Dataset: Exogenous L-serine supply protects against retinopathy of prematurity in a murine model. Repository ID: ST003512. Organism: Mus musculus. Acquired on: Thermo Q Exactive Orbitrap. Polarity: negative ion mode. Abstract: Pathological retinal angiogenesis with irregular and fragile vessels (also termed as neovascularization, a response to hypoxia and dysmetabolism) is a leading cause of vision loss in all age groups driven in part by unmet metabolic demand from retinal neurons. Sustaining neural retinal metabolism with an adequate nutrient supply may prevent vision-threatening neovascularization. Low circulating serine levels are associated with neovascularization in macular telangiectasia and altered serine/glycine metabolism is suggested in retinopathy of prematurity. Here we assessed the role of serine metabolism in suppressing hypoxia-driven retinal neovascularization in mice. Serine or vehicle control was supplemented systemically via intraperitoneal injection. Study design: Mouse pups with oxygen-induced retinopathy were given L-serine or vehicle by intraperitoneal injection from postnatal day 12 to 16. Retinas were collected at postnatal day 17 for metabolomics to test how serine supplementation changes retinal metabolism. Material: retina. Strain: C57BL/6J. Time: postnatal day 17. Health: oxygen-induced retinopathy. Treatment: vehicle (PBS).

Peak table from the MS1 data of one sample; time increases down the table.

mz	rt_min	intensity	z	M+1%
194.9384	24.44	3.9e4	-	-
344.8520	24.48	1.2e4	-	-
194.9384	24.53	4.5e4	-	-
94.9622	24.53	4.4e4	-	-
136.9350	24.53	1.2e4	-	-
95.9843	24.62	1.9e4	-	-
272.8820	24.62	1.8e4	-	-
94.9957	24.64	4.3e4	-	-
172.9155	24.71	4.1e4	-	-
118.9917	24.71	1.3e4	-	-
265.1468	24.76	1.3e4	-	-
94.9961	24.78	4.2e4	-	-
172.9972	24.78	1.9e4	-	-
156.9426	24.80	4.9e4	-	-
172.9154	24.85	3.9e4	-	-
118.9920	24.90	1.3e4	-	-
175.0611	24.92	1.2e4	-	-
94.9618	24.94	2.3e4	1	10
278.8802	24.94	1.8e4	-	-
172.9159	24.96	3.8e4	-	-
172.9984	24.96	2.0e4	-	-
119.0395	24.96	1.3e4	-	-
136.9350	24.99	1.5e4	-	-
172.9152	25.01	4.1e4	-	-
194.9384	25.06	5.9e4	-	-
94.9624	25.06	4.4e4	-	-
156.9424	25.15	5.6e4	-	-
94.9628	25.15	4.2e4	-	-
137.0261	25.17	1.9e4	-	-
121.0280	25.17	1.3e4	-	-
176.9277	25.17	1.2e4	-	-
94.9958	25.19	4.6e4	-	-
119.0388	25.19	1.3e4	-	-
136.9351	25.22	1.3e4	-	-
172.9156	25.24	3.3e4	-	-
172.9276	25.24	1.7e4	-	-
120.0189	25.26	3.1e4	-	-
94.9622	25.31	4.4e4	-	-
122.0345	25.35	2.9e4	-	-
94.9959	25.38	4.3e4	-	-
